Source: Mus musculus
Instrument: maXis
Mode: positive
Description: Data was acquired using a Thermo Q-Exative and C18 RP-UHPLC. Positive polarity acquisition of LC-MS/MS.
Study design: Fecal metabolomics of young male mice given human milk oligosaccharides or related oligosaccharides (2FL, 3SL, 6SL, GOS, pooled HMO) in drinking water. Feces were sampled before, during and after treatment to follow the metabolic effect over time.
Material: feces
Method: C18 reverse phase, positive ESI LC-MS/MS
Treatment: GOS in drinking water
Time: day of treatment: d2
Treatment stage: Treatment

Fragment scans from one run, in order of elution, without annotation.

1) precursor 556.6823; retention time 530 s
masses = { 115.073, 133.083, 184.887, 222.907, 240.916, 289.128, 316.184, 389.245, 425.229, 447.287, 463.245, 464.255, 505.326, 556.684 };
heights = { 11, 13, 9, 11, 11, 14, 9, 10, 9, 14, 10, 11, 12, 100 };

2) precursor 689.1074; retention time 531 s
masses = { 117.089, 285.162, 331.201, 389.246, 447.287, 563.384, 629.415, 629.743, 630.078, 634.080, 642.388, 686.091, 686.420, 689.106 };
heights = { 7, 4, 5, 4, 5, 6, 14, 8, 6, 10, 5, 4, 8, 100 };

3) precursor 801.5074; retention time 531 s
masses = { 115.073, 117.087, 172.084, 233.171, 389.234, 477.250, 594.332, 651.389, 741.811, 772.517, 773.000, 781.488, 799.466, 801.507 };
heights = { 1, 2, 1, 1, 2, 1, 1, 2, 2, 2, 2, 1, 1, 100 };

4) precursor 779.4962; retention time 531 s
masses = { 87.045, 108.082, 117.087, 157.118, 175.128, 331.202, 491.269, 718.444, 722.455, 722.813, 723.437, 750.506, 776.467, 779.495 };
heights = { 2, 2, 2, 3, 2, 2, 1, 1, 2, 1, 2, 2, 1, 100 };

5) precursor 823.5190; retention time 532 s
masses = { 103.036, 108.090, 115.072, 175.132, 206.139, 289.125, 447.282, 519.271, 781.471, 787.013, 790.485, 794.511, 821.488, 823.518 };
heights = { 3, 4, 3, 3, 3, 3, 3, 2, 3, 3, 3, 3, 2, 100 };

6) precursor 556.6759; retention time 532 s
masses = { 115.072, 117.091, 191.082, 261.127, 313.189, 331.197, 371.239, 389.243, 403.241, 405.190, 432.263, 447.284, 493.291, 556.683 };
heights = { 27, 26, 19, 17, 34, 21, 21, 49, 21, 24, 21, 26, 26, 100 };

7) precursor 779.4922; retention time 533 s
masses = { 115.071, 117.088, 133.082, 157.116, 161.077, 175.130, 331.199, 373.215, 389.239, 433.223, 505.321, 665.395, 750.492, 779.492 };
heights = { 1, 2, 2, 2, 1, 2, 3, 1, 2, 1, 2, 1, 2, 100 };

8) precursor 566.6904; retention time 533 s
masses = { 117.088, 158.957, 271.146, 284.284, 313.179, 319.168, 373.220, 448.287, 461.843, 463.233, 491.280, 503.312, 551.331, 566.690 };
heights = { 13, 23, 9, 10, 9, 8, 11, 8, 8, 8, 8, 10, 9, 100 };

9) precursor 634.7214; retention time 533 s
masses = { 133.083, 221.137, 226.946, 331.200, 389.244, 407.180, 418.243, 447.277, 483.775, 505.322, 615.386, 616.376, 631.063, 634.719 };
heights = { 7, 8, 9, 7, 9, 9, 9, 8, 7, 9, 8, 9, 7, 100 };

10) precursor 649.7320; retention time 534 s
masses = { 101.099, 103.038, 117.086, 144.071, 389.239, 410.251, 433.235, 447.281, 506.325, 590.045, 590.381, 621.402, 630.729, 649.731 };
heights = { 14, 13, 13, 14, 21, 12, 12, 14, 14, 23, 18, 14, 11, 100 };

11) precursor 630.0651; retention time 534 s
masses = { 117.090, 133.084, 313.190, 331.093, 343.093, 433.260, 447.277, 465.220, 563.332, 605.373, 627.378, 627.707, 628.046, 630.061 };
heights = { 7, 7, 5, 16, 11, 6, 6, 5, 5, 5, 15, 6, 6, 100 };

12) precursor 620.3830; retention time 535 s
masses = { 103.036, 361.212, 363.154, 393.961, 413.975, 475.986, 477.979, 483.269, 505.328, 539.996, 551.312, 558.015, 563.363, 620.382 };
heights = { 7, 7, 5, 8, 5, 13, 11, 7, 6, 13, 6, 7, 7, 100 };

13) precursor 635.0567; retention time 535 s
masses = { 158.959, 331.199, 389.241, 433.246, 447.242, 447.283, 462.772, 505.318, 563.357, 615.383, 615.723, 633.056, 633.404, 635.057 };
heights = { 9, 12, 15, 8, 11, 13, 9, 9, 12, 10, 15, 8, 9, 100 };

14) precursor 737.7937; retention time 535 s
masses = { 177.109, 491.291, 678.105, 678.427, 679.444, 699.464, 699.968, 735.117, 735.471, 735.971, 736.041, 736.092, 736.135, 737.796 };
heights = { 4, 4, 5, 9, 5, 8, 5, 5, 13, 8, 4, 4, 6, 100 };

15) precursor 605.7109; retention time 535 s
masses = { 117.086, 177.106, 233.139, 277.124, 331.194, 389.240, 410.242, 410.265, 447.283, 461.773, 489.289, 505.320, 586.384, 605.706 };
heights = { 8, 8, 7, 8, 9, 11, 8, 8, 13, 7, 7, 7, 7, 100 };

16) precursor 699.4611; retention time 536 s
masses = { 115.072, 117.088, 133.083, 144.073, 313.191, 389.241, 403.235, 447.278, 505.319, 563.366, 678.770, 679.103, 679.441, 699.460 };
heights = { 1, 1, 1, 1, 1, 1, 1, 2, 1, 1, 2, 1, 1, 100 };

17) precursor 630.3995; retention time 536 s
masses = { 115.073, 331.095, 331.202, 343.093, 389.240, 407.173, 447.280, 611.349, 627.367, 627.713, 628.383, 628.627, 628.686, 630.399 };
heights = { 6, 21, 5, 11, 10, 7, 6, 8, 11, 13, 11, 6, 10, 100 };

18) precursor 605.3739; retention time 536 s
masses = { 117.088, 180.082, 309.113, 319.127, 347.159, 367.216, 388.232, 389.242, 403.215, 403.243, 445.278, 447.280, 505.313, 605.372 };
heights = { 5, 6, 10, 9, 6, 6, 6, 11, 9, 8, 7, 6, 6, 100 };

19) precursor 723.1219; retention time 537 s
masses = { 117.091, 133.086, 144.072, 178.112, 520.318, 625.381, 663.428, 663.773, 668.097, 720.103, 720.449, 720.966, 721.473, 723.123 };
heights = { 4, 4, 4, 3, 3, 3, 4, 5, 3, 4, 6, 6, 31, 100 };

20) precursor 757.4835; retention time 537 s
masses = { 115.074, 117.088, 233.169, 331.198, 389.210, 429.269, 447.280, 621.403, 679.401, 697.788, 728.483, 728.984, 737.793, 757.484 };
heights = { 3, 2, 1, 1, 3, 2, 2, 1, 2, 1, 5, 2, 2, 100 };

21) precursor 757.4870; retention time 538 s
masses = { 117.088, 157.098, 157.122, 175.130, 197.112, 233.135, 447.281, 621.358, 698.124, 728.479, 728.987, 737.452, 755.441, 757.486 };
heights = { 3, 2, 4, 2, 2, 2, 2, 2, 2, 4, 3, 2, 2, 100 };

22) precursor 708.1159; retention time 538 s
masses = { 144.077, 175.130, 346.184, 367.310, 461.271, 648.744, 649.095, 649.422, 653.756, 670.449, 670.951, 706.087, 706.457, 708.116 };
heights = { 6, 8, 6, 7, 7, 8, 8, 7, 7, 13, 12, 7, 26, 100 };

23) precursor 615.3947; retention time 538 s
masses = { 99.078, 103.036, 115.073, 117.091, 202.101, 329.237, 330.238, 331.201, 331.244, 447.281, 505.322, 509.280, 612.717, 615.393 };
heights = { 8, 10, 5, 8, 5, 100, 29, 5, 7, 5, 7, 10, 7, 63 };

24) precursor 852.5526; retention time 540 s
masses = { 89.062, 115.075, 117.092, 157.118, 186.124, 194.117, 233.172, 244.120, 371.229, 447.283, 621.409, 695.413, 824.036, 852.552 };
heights = { 2, 2, 3, 3, 2, 2, 2, 2, 2, 2, 2, 3, 2, 100 };

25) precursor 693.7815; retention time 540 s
masses = { 99.080, 108.084, 117.089, 447.289, 461.275, 475.281, 505.332, 621.420, 634.078, 634.751, 653.398, 691.770, 692.078, 693.777 };
heights = { 3, 4, 3, 3, 3, 3, 3, 4, 3, 6, 3, 4, 6, 100 };

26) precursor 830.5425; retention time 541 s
masses = { 103.037, 115.075, 137.103, 157.120, 175.128, 361.184, 447.290, 593.362, 709.430, 767.480, 786.501, 801.542, 825.515, 830.541 };
heights = { 2, 2, 2, 2, 2, 2, 3, 2, 2, 2, 2, 3, 2, 100 };

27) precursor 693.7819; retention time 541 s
masses = { 157.124, 175.133, 186.118, 389.250, 397.227, 505.304, 607.394, 634.089, 634.418, 634.759, 687.401, 691.428, 691.748, 693.780 };
heights = { 4, 4, 4, 4, 4, 5, 5, 10, 8, 8, 4, 8, 6, 100 };

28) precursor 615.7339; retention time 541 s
masses = { 166.089, 177.101, 194.043, 313.194, 329.239, 349.180, 389.245, 396.225, 429.275, 447.283, 451.250, 452.259, 614.053, 615.733 };
heights = { 7, 7, 7, 8, 9, 7, 7, 7, 8, 10, 8, 8, 6, 100 };

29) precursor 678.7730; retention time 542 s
masses = { 117.090, 166.092, 177.109, 331.183, 437.237, 493.306, 549.310, 593.366, 619.419, 621.409, 654.431, 676.421, 676.746, 678.772 };
heights = { 4, 3, 5, 3, 3, 5, 3, 3, 3, 4, 5, 4, 5, 100 };

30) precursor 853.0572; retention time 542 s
masses = { 108.086, 117.089, 157.104, 223.142, 445.279, 447.287, 503.300, 505.338, 591.360, 621.419, 623.386, 795.522, 851.555, 853.059 };
heights = { 2, 5, 3, 2, 2, 7, 2, 2, 2, 4, 2, 2, 2, 100 };

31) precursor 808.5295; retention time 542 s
masses = { 115.077, 117.092, 175.136, 186.121, 233.171, 317.158, 375.199, 447.289, 491.276, 505.329, 549.325, 665.401, 786.183, 808.531 };
heights = { 2, 2, 2, 1, 3, 1, 2, 2, 2, 2, 2, 2, 2, 100 };

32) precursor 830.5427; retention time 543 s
masses = { 115.075, 117.093, 157.103, 175.130, 205.105, 447.291, 651.386, 767.474, 772.166, 786.510, 786.857, 801.547, 802.030, 830.543 };
heights = { 4, 3, 2, 3, 2, 2, 2, 2, 2, 2, 2, 2, 2, 100 };

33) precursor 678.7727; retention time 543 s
masses = { 115.076, 117.091, 133.083, 175.135, 233.177, 330.213, 331.206, 375.197, 389.249, 607.377, 608.359, 676.419, 677.077, 678.770 };
heights = { 4, 5, 4, 3, 4, 3, 3, 3, 8, 5, 4, 6, 4, 100 };

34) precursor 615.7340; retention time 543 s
masses = { 103.039, 115.073, 133.086, 245.132, 302.163, 329.241, 377.182, 409.253, 419.255, 424.279, 447.294, 491.298, 613.720, 615.732 };
heights = { 35, 21, 20, 17, 20, 26, 16, 17, 20, 21, 16, 22, 16, 100 };

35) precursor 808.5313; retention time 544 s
masses = { 117.089, 157.121, 175.136, 233.172, 433.235, 505.334, 549.323, 563.363, 723.456, 737.492, 780.026, 780.536, 805.488, 808.531 };
heights = { 2, 2, 2, 2, 2, 2, 2, 2, 1, 2, 3, 2, 2, 100 };

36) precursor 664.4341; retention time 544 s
masses = { 117.091, 177.108, 233.174, 381.234, 382.197, 447.289, 448.294, 498.289, 527.331, 604.743, 605.070, 609.405, 662.410, 664.432 };
heights = { 5, 4, 4, 3, 4, 5, 3, 3, 4, 4, 3, 6, 4, 100 };

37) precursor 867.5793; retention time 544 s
masses = { 99.084, 117.091, 151.084, 175.130, 233.176, 389.254, 505.331, 551.343, 667.418, 725.458, 864.557, 864.894, 865.233, 867.578 };
heights = { 3, 2, 2, 2, 2, 3, 3, 2, 2, 2, 6, 4, 3, 100 };

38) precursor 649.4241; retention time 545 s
masses = { 117.092, 175.130, 331.214, 366.215, 447.254, 505.330, 521.335, 534.828, 624.735, 646.732, 647.072, 647.415, 647.721, 649.422 };
heights = { 5, 4, 5, 5, 5, 5, 5, 5, 6, 8, 6, 7, 5, 100 };

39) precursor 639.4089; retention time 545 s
masses = { 117.091, 175.131, 305.155, 331.208, 391.228, 405.245, 447.288, 461.287, 505.334, 590.375, 609.373, 620.062, 636.085, 639.409 };
heights = { 4, 5, 5, 6, 5, 6, 5, 6, 6, 5, 4, 4, 4, 100 };

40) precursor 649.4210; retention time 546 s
masses = { 117.090, 331.207, 418.242, 429.281, 435.252, 505.325, 534.334, 579.360, 624.731, 646.722, 647.062, 647.410, 647.728, 649.419 };
heights = { 6, 4, 3, 4, 4, 6, 4, 5, 3, 5, 6, 4, 6, 100 };

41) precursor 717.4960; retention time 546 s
masses = { 117.090, 175.131, 186.120, 313.197, 331.203, 389.246, 447.287, 503.313, 505.331, 506.336, 563.370, 621.410, 622.414, 679.457 };
heights = { 53, 30, 26, 33, 50, 100, 83, 31, 59, 29, 37, 51, 25, 41 };

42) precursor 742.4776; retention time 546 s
masses = { 89.058, 115.074, 117.093, 255.152, 349.179, 433.262, 637.405, 665.425, 682.784, 695.442, 706.466, 740.421, 740.466, 742.478 };
heights = { 4, 7, 7, 3, 4, 3, 3, 4, 4, 5, 3, 3, 4, 100 };

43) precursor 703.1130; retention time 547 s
masses = { 87.046, 108.085, 115.076, 117.090, 133.086, 177.109, 439.284, 650.415, 679.108, 699.466, 700.102, 700.425, 700.458, 703.112 };
heights = { 7, 7, 8, 9, 6, 6, 6, 6, 7, 7, 7, 7, 8, 100 };

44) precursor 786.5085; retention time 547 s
masses = { 117.053, 175.132, 197.110, 331.170, 389.205, 505.295, 563.401, 739.432, 742.133, 742.473, 757.509, 758.004, 758.504, 786.508 };
heights = { 2, 2, 2, 4, 2, 2, 2, 2, 3, 2, 2, 3, 2, 100 };

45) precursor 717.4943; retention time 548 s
masses = { 115.072, 117.090, 133.083, 175.130, 233.169, 313.196, 331.202, 389.242, 447.285, 505.322, 561.350, 563.366, 621.409, 679.456 };
heights = { 45, 64, 30, 51, 43, 44, 52, 100, 88, 80, 29, 43, 48, 49 };

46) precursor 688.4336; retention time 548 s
masses = { 99.080, 117.054, 363.196, 389.244, 447.293, 562.349, 564.352, 623.391, 664.085, 664.427, 666.399, 668.767, 669.098, 688.431 };
heights = { 4, 3, 4, 3, 4, 3, 4, 4, 8, 3, 3, 5, 3, 100 };

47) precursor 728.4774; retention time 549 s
masses = { 117.090, 144.075, 377.208, 389.240, 390.244, 505.322, 506.330, 563.364, 564.364, 621.401, 668.436, 679.441, 726.771, 728.478 };
heights = { 2, 1, 1, 2, 1, 2, 1, 1, 1, 1, 2, 1, 2, 100 };

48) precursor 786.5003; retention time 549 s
masses = { 117.088, 186.118, 313.186, 419.252, 477.299, 563.323, 563.371, 709.457, 726.790, 727.808, 742.123, 742.473, 757.987, 786.501 };
heights = { 3, 3, 2, 3, 2, 2, 3, 2, 2, 2, 3, 3, 2, 100 };

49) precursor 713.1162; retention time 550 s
masses = { 117.088, 233.169, 319.165, 389.239, 447.280, 505.324, 621.398, 653.424, 653.762, 654.085, 710.431, 711.083, 711.419, 713.117 };
heights = { 2, 2, 3, 4, 5, 3, 2, 3, 3, 2, 5, 3, 5, 100 };

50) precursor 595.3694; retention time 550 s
masses = { 133.082, 337.204, 344.205, 349.177, 371.226, 387.227, 388.225, 389.245, 390.253, 396.230, 576.030, 592.653, 593.666, 595.370 };
heights = { 5, 7, 4, 5, 5, 5, 5, 9, 6, 7, 4, 5, 5, 100 };

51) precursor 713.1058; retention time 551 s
masses = { 115.071, 133.083, 157.116, 188.094, 195.105, 503.295, 505.312, 653.410, 653.745, 710.420, 710.742, 711.081, 711.407, 713.107 };
heights = { 3, 4, 2, 2, 3, 2, 2, 3, 3, 3, 3, 3, 2, 100 };

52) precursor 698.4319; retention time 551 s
masses = { 103.035, 133.081, 144.070, 177.104, 197.104, 377.200, 389.214, 419.240, 638.729, 695.406, 695.741, 696.077, 696.406, 698.429 };
heights = { 3, 4, 3, 2, 3, 2, 2, 2, 3, 3, 4, 4, 3, 100 };

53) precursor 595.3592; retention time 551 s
masses = { 89.055, 99.077, 133.079, 175.124, 188.107, 296.136, 338.182, 460.280, 461.269, 519.313, 563.355, 572.026, 592.044, 595.361 };
heights = { 10, 9, 11, 13, 9, 9, 12, 10, 10, 9, 13, 9, 10, 100 };

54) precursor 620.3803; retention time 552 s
masses = { 115.070, 305.144, 313.184, 349.166, 363.182, 389.237, 396.221, 447.270, 477.967, 505.310, 539.980, 557.990, 618.708, 620.380 };
heights = { 3, 4, 3, 3, 3, 4, 3, 5, 5, 3, 11, 4, 3, 100 };

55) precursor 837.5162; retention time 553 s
masses = { 103.033, 108.081, 175.124, 233.163, 389.240, 447.271, 790.811, 791.147, 801.498, 808.520, 834.155, 834.478, 835.168, 837.516 };
heights = { 2, 2, 2, 3, 3, 3, 5, 3, 2, 3, 2, 2, 2, 100 };

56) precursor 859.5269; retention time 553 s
masses = { 115.070, 117.085, 157.121, 233.167, 361.172, 447.269, 505.305, 621.406, 679.425, 709.412, 804.847, 805.831, 823.497, 859.529 };
heights = { 3, 3, 3, 3, 3, 3, 3, 3, 3, 4, 3, 6, 4, 100 };

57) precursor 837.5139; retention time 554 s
masses = { 87.038, 117.087, 157.095, 157.114, 175.122, 233.157, 291.200, 447.269, 549.291, 790.808, 791.134, 791.486, 791.819, 837.515 };
heights = { 2, 1, 2, 2, 2, 2, 1, 3, 2, 2, 2, 2, 2, 100 };

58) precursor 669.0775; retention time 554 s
masses = { 115.070, 389.199, 389.236, 418.735, 476.249, 503.307, 505.274, 620.709, 653.376, 666.056, 666.388, 667.051, 667.381, 669.075 };
heights = { 4, 3, 4, 3, 5, 3, 4, 4, 4, 5, 6, 5, 5, 100 };

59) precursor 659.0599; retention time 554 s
masses = { 115.069, 117.085, 144.069, 177.109, 309.154, 371.224, 410.235, 454.250, 463.263, 512.269, 639.388, 639.719, 657.386, 659.061 };
heights = { 6, 10, 6, 8, 6, 6, 7, 7, 7, 6, 14, 7, 9, 100 };

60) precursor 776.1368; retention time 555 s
masses = { 87.041, 117.086, 175.122, 433.737, 447.268, 491.295, 549.327, 716.762, 717.116, 722.438, 723.453, 730.078, 773.781, 776.139 };
heights = { 3, 9, 4, 4, 5, 5, 5, 4, 4, 4, 4, 4, 7, 100 };

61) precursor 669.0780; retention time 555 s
masses = { 175.124, 371.217, 389.231, 407.166, 447.237, 447.266, 453.278, 479.255, 505.270, 666.052, 666.386, 667.050, 667.380, 669.077 };
heights = { 2, 3, 3, 2, 3, 3, 2, 2, 2, 3, 5, 3, 3, 100 };

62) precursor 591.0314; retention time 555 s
masses = { 117.084, 133.081, 313.182, 320.845, 331.192, 389.232, 410.240, 439.248, 447.267, 493.267, 563.351, 588.091, 588.351, 591.030 };
heights = { 4, 4, 3, 4, 3, 4, 3, 6, 4, 4, 4, 4, 6, 100 };

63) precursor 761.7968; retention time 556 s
masses = { 115.069, 166.079, 177.105, 757.484, 757.983, 758.486, 758.762, 758.988, 759.101, 759.490, 759.774, 759.986, 760.096, 761.798 };
heights = { 3, 3, 3, 6, 61, 59, 3, 38, 3, 12, 3, 6, 3, 100 };

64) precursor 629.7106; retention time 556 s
masses = { 117.083, 133.079, 371.222, 381.694, 389.232, 417.239, 447.262, 449.223, 482.291, 505.305, 580.339, 606.043, 627.855, 629.710 };
heights = { 6, 9, 9, 6, 10, 7, 7, 6, 6, 11, 6, 6, 6, 100 };

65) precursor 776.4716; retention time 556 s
masses = { 117.086, 157.115, 175.122, 491.279, 505.311, 665.411, 683.392, 716.773, 717.116, 721.781, 722.425, 724.452, 773.769, 776.471 };
heights = { 6, 6, 7, 4, 5, 7, 4, 5, 4, 4, 5, 5, 4, 100 };

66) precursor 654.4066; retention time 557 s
masses = { 87.040, 117.087, 133.081, 371.224, 389.233, 447.262, 477.278, 526.316, 621.386, 637.380, 651.720, 652.057, 652.394, 654.407 };
heights = { 2, 3, 3, 2, 2, 2, 2, 2, 2, 2, 4, 3, 3, 100 };

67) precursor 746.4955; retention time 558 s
masses = { 117.086, 175.126, 313.184, 331.197, 371.224, 389.233, 447.274, 448.282, 505.314, 506.312, 563.352, 621.393, 622.397, 679.432 };
heights = { 62, 37, 33, 29, 24, 74, 100, 35, 72, 24, 76, 45, 25, 36 };

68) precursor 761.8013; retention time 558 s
masses = { 702.804, 757.483, 757.989, 758.492, 758.993, 759.493, 759.995, 761.801 };
heights = { 2, 10, 100, 93, 41, 16, 5, 54 };

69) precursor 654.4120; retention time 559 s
masses = { 89.056, 117.085, 175.125, 345.190, 424.241, 447.277, 451.247, 505.316, 509.278, 639.368, 651.396, 651.722, 652.401, 654.412 };
heights = { 3, 4, 4, 2, 2, 2, 2, 3, 4, 3, 3, 3, 3, 100 };

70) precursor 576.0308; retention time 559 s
masses = { 103.035, 117.087, 373.212, 388.221, 389.240, 390.234, 405.230, 449.307, 460.266, 475.303, 563.352, 574.268, 574.392, 576.029 };
heights = { 4, 4, 4, 4, 5, 4, 5, 4, 4, 7, 7, 3, 4, 100 };

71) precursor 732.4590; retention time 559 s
masses = { 108.082, 115.071, 117.087, 133.078, 177.106, 333.175, 411.236, 449.257, 505.306, 572.509, 684.097, 729.430, 730.445, 732.457 };
heights = { 2, 2, 4, 2, 2, 2, 2, 2, 2, 2, 2, 2, 2, 100 };

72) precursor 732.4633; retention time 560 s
masses = { 99.079, 108.083, 117.091, 133.082, 144.073, 177.107, 382.211, 407.222, 410.242, 435.245, 565.337, 673.097, 729.438, 732.463 };
heights = { 2, 2, 3, 2, 2, 2, 2, 2, 2, 2, 2, 2, 2, 100 };

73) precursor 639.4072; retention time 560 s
masses = { 133.082, 151.080, 177.110, 233.166, 338.187, 349.172, 391.220, 439.263, 447.285, 595.352, 603.904, 636.137, 637.047, 639.405 };
heights = { 2, 3, 2, 2, 2, 2, 2, 2, 2, 2, 2, 3, 2, 100 };

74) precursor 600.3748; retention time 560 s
masses = { 103.036, 117.090, 158.962, 351.223, 361.175, 366.198, 419.213, 424.231, 447.279, 505.317, 563.357, 580.708, 581.358, 600.375 };
heights = { 5, 7, 5, 5, 4, 5, 8, 5, 6, 5, 4, 5, 4, 100 };

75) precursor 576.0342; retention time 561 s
masses = { 103.037, 217.094, 313.196, 367.216, 373.222, 402.250, 402.724, 447.281, 475.298, 491.273, 505.320, 518.321, 521.304, 576.033 };
heights = { 5, 5, 5, 6, 5, 5, 5, 5, 5, 6, 4, 4, 4, 100 };

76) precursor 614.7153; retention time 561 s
masses = { 117.085, 133.080, 191.121, 197.112, 313.188, 347.202, 371.231, 389.240, 405.235, 408.251, 463.271, 533.316, 611.732, 614.715 };
heights = { 8, 11, 7, 7, 8, 7, 7, 7, 7, 6, 6, 7, 6, 100 };

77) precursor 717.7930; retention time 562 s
masses = { 115.074, 117.089, 133.085, 175.128, 177.107, 361.210, 403.241, 405.236, 651.418, 715.097, 715.444, 715.761, 716.187, 717.793 };
heights = { 1, 2, 2, 2, 2, 2, 2, 2, 2, 3, 2, 1, 1, 100 };

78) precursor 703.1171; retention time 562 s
masses = { 99.080, 103.035, 117.089, 367.209, 389.232, 440.253, 461.278, 579.355, 621.413, 700.098, 700.428, 701.099, 701.424, 703.116 };
heights = { 2, 2, 3, 2, 2, 2, 2, 2, 2, 3, 2, 2, 3, 100 };

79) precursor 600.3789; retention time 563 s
masses = { 117.088, 255.148, 361.213, 375.218, 381.226, 395.747, 419.255, 438.277, 447.281, 453.289, 461.279, 477.296, 576.704, 600.379 };
heights = { 10, 7, 13, 9, 8, 8, 9, 7, 9, 12, 7, 7, 7, 100 };

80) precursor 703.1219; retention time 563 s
masses = { 133.086, 197.110, 374.223, 425.263, 439.271, 447.284, 483.301, 505.320, 512.309, 656.404, 667.414, 700.094, 700.435, 703.122 };
heights = { 2, 1, 1, 1, 1, 1, 1, 1, 1, 1, 1, 3, 3, 100 };

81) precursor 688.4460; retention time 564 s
masses = { 115.073, 175.129, 177.109, 349.172, 389.241, 405.239, 447.275, 449.256, 507.304, 537.317, 685.417, 685.764, 686.089, 688.445 };
heights = { 2, 3, 2, 2, 2, 3, 3, 2, 3, 2, 4, 4, 3, 100 };

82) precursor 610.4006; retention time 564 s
masses = { 117.089, 329.187, 389.243, 391.225, 405.240, 439.279, 447.288, 448.291, 491.306, 493.291, 505.322, 565.357, 590.707, 610.396 };
heights = { 4, 3, 4, 3, 3, 2, 4, 3, 2, 2, 4, 3, 2, 100 };

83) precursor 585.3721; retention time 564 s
masses = { 233.169, 317.154, 333.185, 345.187, 389.249, 395.238, 417.255, 433.235, 447.285, 505.324, 534.816, 561.712, 566.362, 585.373 };
heights = { 10, 8, 7, 9, 8, 9, 9, 14, 8, 8, 8, 9, 8, 100 };

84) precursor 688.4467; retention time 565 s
masses = { 115.073, 117.091, 433.264, 447.288, 449.267, 505.293, 512.309, 551.339, 668.085, 671.930, 685.422, 685.753, 686.090, 688.446 };
heights = { 2, 3, 2, 2, 2, 2, 2, 2, 2, 2, 4, 2, 2, 100 };

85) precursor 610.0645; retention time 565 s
masses = { 87.045, 108.085, 133.084, 175.130, 197.114, 371.232, 389.247, 429.275, 447.285, 493.284, 551.330, 563.364, 607.359, 610.064 };
heights = { 2, 2, 2, 2, 2, 2, 2, 2, 3, 2, 3, 2, 2, 100 };

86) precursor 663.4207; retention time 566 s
masses = { 103.036, 133.083, 345.196, 389.245, 403.241, 447.285, 490.300, 639.744, 640.079, 640.428, 660.913, 661.160, 661.423, 663.421 };
heights = { 7, 10, 6, 6, 9, 11, 7, 8, 11, 7, 9, 11, 15, 100 };

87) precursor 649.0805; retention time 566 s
masses = { 115.074, 157.119, 371.238, 389.241, 439.772, 447.288, 448.284, 465.258, 505.322, 624.737, 625.074, 625.403, 629.741, 649.081 };
heights = { 4, 4, 5, 5, 4, 6, 4, 4, 5, 13, 13, 13, 7, 100 };

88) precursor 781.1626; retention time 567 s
masses = { 115.073, 117.089, 133.085, 175.129, 389.245, 447.280, 505.320, 563.364, 564.368, 621.403, 679.445, 721.798, 737.484, 781.163 };
heights = { 4, 7, 4, 7, 5, 9, 4, 5, 4, 8, 4, 3, 4, 100 };

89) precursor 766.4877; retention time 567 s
masses = { 99.078, 108.083, 115.074, 117.089, 133.082, 175.130, 367.209, 563.357, 639.371, 718.126, 763.461, 763.787, 764.135, 766.488 };
heights = { 2, 2, 3, 3, 3, 3, 2, 2, 3, 2, 2, 3, 3, 100 };

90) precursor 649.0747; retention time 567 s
masses = { 117.089, 157.119, 175.128, 352.201, 381.229, 439.263, 447.276, 449.258, 497.321, 505.316, 611.384, 624.733, 625.063, 649.074 };
heights = { 8, 6, 6, 7, 10, 7, 6, 8, 7, 8, 6, 11, 9, 100 };

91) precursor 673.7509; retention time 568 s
masses = { 117.086, 133.080, 380.228, 388.229, 402.237, 447.268, 563.343, 565.335, 621.384, 670.722, 671.736, 671.898, 672.150, 673.750 };
heights = { 1, 1, 1, 1, 1, 2, 2, 1, 1, 2, 1, 2, 2, 100 };
